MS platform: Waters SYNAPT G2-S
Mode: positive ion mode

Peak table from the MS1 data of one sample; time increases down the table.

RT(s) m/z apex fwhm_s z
427 479.210 6.1e2 16 -
427 352.208 4.6e2 6 -
427 505.230 8.6e2 8 -
427 329.101 8.5e2 17 -
427 378.161 8.3e2 16 -
427 297.141 7.8e2 6 -
427 208.116 6.0e2 5 -
427 124.074 5.7e2 3 -
427 279.131 4.8e2 6 -
427 414.162 8.6e2 12 -
427 910.242 8.1e2 12 -
427 70.064 5.5e2 10 -
427 415.169 4.5e2 9 -
427 386.187 8.9e2 11 -
427 363.155 7.1e2 4 -
427 320.112 7.1e2 13 -
427 242.281 6.9e2 29 -
427 449.192 6.2e2 4 -
427 510.248 5.4e2 10 -
427 576.264 4.6e2 8 -
427 506.205 4.4e2 4 -
428 156.111 7.6e2 7 -
428 270.138 6.4e2 4 -
429 432.171 8.9e2 4 -
429 430.152 6.8e2 6 -
429 768.231 4.7e2 6 -
429 532.235 4.5e2 16 -
430 194.100 8.3e2 12 -
430 333.139 5.6e2 10 -
430 341.177 5.3e2 5 -
430 415.147 8.2e2 8 -
430 391.148 5.8e2 12 -
430 152.117 5.3e2 6 -
430 405.160 5.3e2 6 -
430 527.274 4.5e2 7 -
430 435.173 8.6e2 24 -
430 280.093 7.2e2 9 -
430 275.090 6.9e2 15 -
430 225.121 6.5e2 17 -
430 437.196 5.8e2 3 -
430 369.160 5.8e2 10 -
430 198.110 5.5e2 5 -
430 224.126 4.7e2 4 -
430 652.319 4.7e2 12 -
431 432.176 8.6e2 3 -
431 430.157 7.6e2 4 -
431 409.194 7.5e2 5 -
431 521.204 7.3e2 5 -
431 466.223 6.8e2 14 -
431 332.352 6.0e2 14 -
431 252.119 5.9e2 6 -
431 215.173 5.8e2 5 -
431 386.119 5.7e2 13 -
431 361.137 5.5e2 8 -
431 400.143 5.4e2 3 -
431 277.116 4.6e2 17 -
431 457.224 4.6e2 4 -
431 439.212 8.8e2 9 1
431 434.194 8.3e2 9 -
431 1128.292 8.0e2 2 -
431 479.203 6.9e2 3 -
431 461.199 6.6e2 4 -
431 236.089 6.2e2 17 -
431 153.112 6.0e2 2 -
431 166.083 5.9e2 3 -
431 762.211 5.7e2 9 -
431 278.100 4.7e2 20 -
431 352.210 4.4e2 8 -
431 272.091 7.2e2 32 -
431 312.224 6.5e2 6 -
431 303.085 5.8e2 10 -
431 269.096 5.2e2 12 -
431 324.139 4.6e2 5 -
432 422.188 8.5e2 10 -
432 506.210 5.7e2 4 -
432 320.111 4.9e2 4 -
436 752.221 5.4e2 5 1
436 327.379 5.2e2 2 -
438 84.080 9.1e2 5 -
438 241.269 6.9e2 3 -
438 374.336 6.7e2 2 -
439 611.176 6.3e2 27 -
440 516.533 5.3e2 8 -
440 285.330 5.6e2 13 -
440 610.181 7.0e2 6 -
440 183.191 6.0e2 4 -
441 332.353 5.1e2 5 -
441 761.203 7.4e2 4 -
443 1054.276 5.3e2 3 -
444 983.260 5.4e2 12 -
444 286.307 4.9e2 1 -
445 752.227 7.6e2 10 -
445 909.246 7.3e2 8 -
445 352.210 6.4e2 6 -
445 761.211 8.3e2 10 1
445 550.621 6.1e2 9 -
445 981.252 4.5e2 3 -
446 687.187 4.6e2 3 -
446 346.303 7.9e2 7 -
446 982.255 6.3e2 4 -
